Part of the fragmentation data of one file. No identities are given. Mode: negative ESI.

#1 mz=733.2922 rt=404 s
+++ >30%: [52.156 55.359 59.014 63.518 69.841 96.960 109.506 175.078]

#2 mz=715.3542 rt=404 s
+++ >30%: [215.924]
++ 10-30%: [54.085 293.798 303.820 351.029 543.386 637.147]

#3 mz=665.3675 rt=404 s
+++ >30%: [161.025 215.891]
++ 10-30%: [71.078 340.786 665.372]

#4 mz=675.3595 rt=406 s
+++ >30%: [56.998 267.074 498.859 637.132]

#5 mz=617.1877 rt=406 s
+++ >30%: [123.045 207.102 216.004 216.030 353.085]
++ 10-30%: [84.930 116.929 155.140 250.742 492.200]

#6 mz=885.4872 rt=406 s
+++ >30%: [216.010]
++ 10-30%: [116.831 123.573 186.156 577.098]

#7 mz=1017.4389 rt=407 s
+++ >30%: [216.031]
++ 10-30%: [126.917 192.850 585.864 634.555 928.723]

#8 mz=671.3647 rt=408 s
+++ >30%: [59.014 71.014 89.025 215.966 215.991 267.303 512.155 611.338]
++ 10-30%: [73.029 101.024 116.965 301.062 402.486 559.580]

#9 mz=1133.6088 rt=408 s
+++ >30%: [80.106 167.202 172.091 172.111 220.853 303.838 485.671 599.974]

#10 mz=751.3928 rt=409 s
+++ >30%: [152.082 216.269 271.904]
++ 10-30%: [116.890]

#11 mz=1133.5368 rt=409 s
+++ >30%: [218.761 316.289 326.839 333.304 434.310 563.326 733.031 970.427 1032.730]

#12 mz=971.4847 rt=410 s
+++ >30%: [216.035]
++ 10-30%: [487.128 496.247 672.259]

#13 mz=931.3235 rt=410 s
+++ >30%: [216.018]
++ 10-30%: [75.651 232.388 249.538 303.438 303.828 518.581]

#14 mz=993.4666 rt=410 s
+++ >30%: [215.837]
++ 10-30%: [93.210 173.876 199.605 211.056]

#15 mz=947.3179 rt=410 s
+++ >30%: [216.071]
++ 10-30%: [72.003 217.926 341.299 404.490]

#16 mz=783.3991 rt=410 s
+++ >30%: [216.017 216.043]
++ 10-30%: [111.020 291.808 302.282]

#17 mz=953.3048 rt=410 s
+++ >30%: [215.967]
++ 10-30%: [88.891 96.875 104.020 310.191 374.957 376.080]

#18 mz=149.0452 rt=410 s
+++ >30%: [59.014]
+ <10%: [72.163 74.772]

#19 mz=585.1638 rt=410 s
+++ >30%: [116.928]
++ 10-30%: [99.926 115.920]
+ <10%: [100.933 117.928 184.918 321.117 463.145 481.153 499.162 523.164 541.174 585.164]

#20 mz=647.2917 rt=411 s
+++ >30%: [216.143]
++ 10-30%: [71.374 95.435 96.364 104.177 128.866 130.310 134.029 135.401]

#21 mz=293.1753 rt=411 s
+++ >30%: [220.147 221.154 236.105]
++ 10-30%: [136.089 192.116 193.159 293.175]
+ <10%: [71.014 99.009 113.855 148.052 164.084 177.092 205.123 207.138 218.095 222.159 235.135 249.185 271.093]

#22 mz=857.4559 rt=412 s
+++ >30%: [216.039]
++ 10-30%: [88.880 90.653 98.143 153.394 178.397 243.521 628.538]

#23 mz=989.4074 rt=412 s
+++ >30%: [225.939 264.013 280.938 301.973 397.310 777.075 871.278]

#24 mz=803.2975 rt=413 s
+++ >30%: [215.865]
++ 10-30%: [120.851 121.705 153.264 172.749 270.223]

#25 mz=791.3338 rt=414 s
+++ >30%: [216.055 216.080]
++ 10-30%: [56.530 63.513 68.371 478.938]

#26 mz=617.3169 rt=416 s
+++ >30%: [54.578 58.025 58.686 65.852 79.524 103.962 129.616 153.746 218.572]

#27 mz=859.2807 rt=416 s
+++ >30%: [215.844 215.869]
++ 10-30%: [86.226 101.739 182.481 288.424 386.765]

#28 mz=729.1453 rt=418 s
+++ >30%: [216.083]
++ 10-30%: [179.126 385.791 402.410 605.336 632.682]

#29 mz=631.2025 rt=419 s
+++ >30%: [216.210 367.100]
++ 10-30%: [81.922 123.044 207.102 272.262 274.814]

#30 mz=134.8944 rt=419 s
+++ >30%: [134.894]
++ 10-30%: [56.237 65.068 65.587 74.153 74.644 82.234 128.454]

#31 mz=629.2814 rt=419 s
+++ >30%: [109.027 185.776 216.082 216.106 394.854 453.106]

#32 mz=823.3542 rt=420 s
+++ >30%: [216.443]
++ 10-30%: [147.349 147.736 155.445 156.447 163.388 198.402 303.841 320.793 449.594]

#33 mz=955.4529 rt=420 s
+++ >30%: [216.576]
++ 10-30%: [91.551 115.590 165.680 215.062 370.937 419.620 926.997]

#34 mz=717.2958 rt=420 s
+++ >30%: [215.854]
++ 10-30%: [64.908 80.006 95.955 128.055 429.939 579.794]

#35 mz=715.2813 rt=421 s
+++ >30%: [216.181]
++ 10-30%: [69.315 96.634 191.953 642.123]

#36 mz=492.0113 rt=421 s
+++ >30%: [218.189 313.036 328.058 343.081 371.969 386.987 402.016 418.985]

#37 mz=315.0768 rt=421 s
+++ >30%: [134.037 165.019 257.035 285.030 300.054]
++ 10-30%: [65.003 121.029 149.061 256.034 284.028 299.053]
+ <10%: [89.003 91.019 93.034 97.029 108.021 109.029 123.045 135.045 149.996 153.019 166.022 184.048 193.013 210.014 216.829 255.029 267.896 271.022 271.055 272.028 301.056]

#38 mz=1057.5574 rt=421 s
+++ >30%: [215.937]
++ 10-30%: [220.134 271.146 444.839 758.688 969.690]

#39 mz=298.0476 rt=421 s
+++ >30%: [255.030 283.024 298.048]
++ 10-30%: [183.045 284.031]
+ <10%: [63.024 65.003 93.035 107.014 117.034 141.035 151.004 155.050 159.045 171.046 182.037 183.012 184.015 185.024 187.040 211.040 226.026 227.035 256.034]

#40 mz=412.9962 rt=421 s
+++ >30%: [99.926 216.231 412.996]
++ 10-30%: [207.103 397.971]
+ <10%: [225.908 225.933 235.943 269.044 315.039 338.960 355.370 396.971]
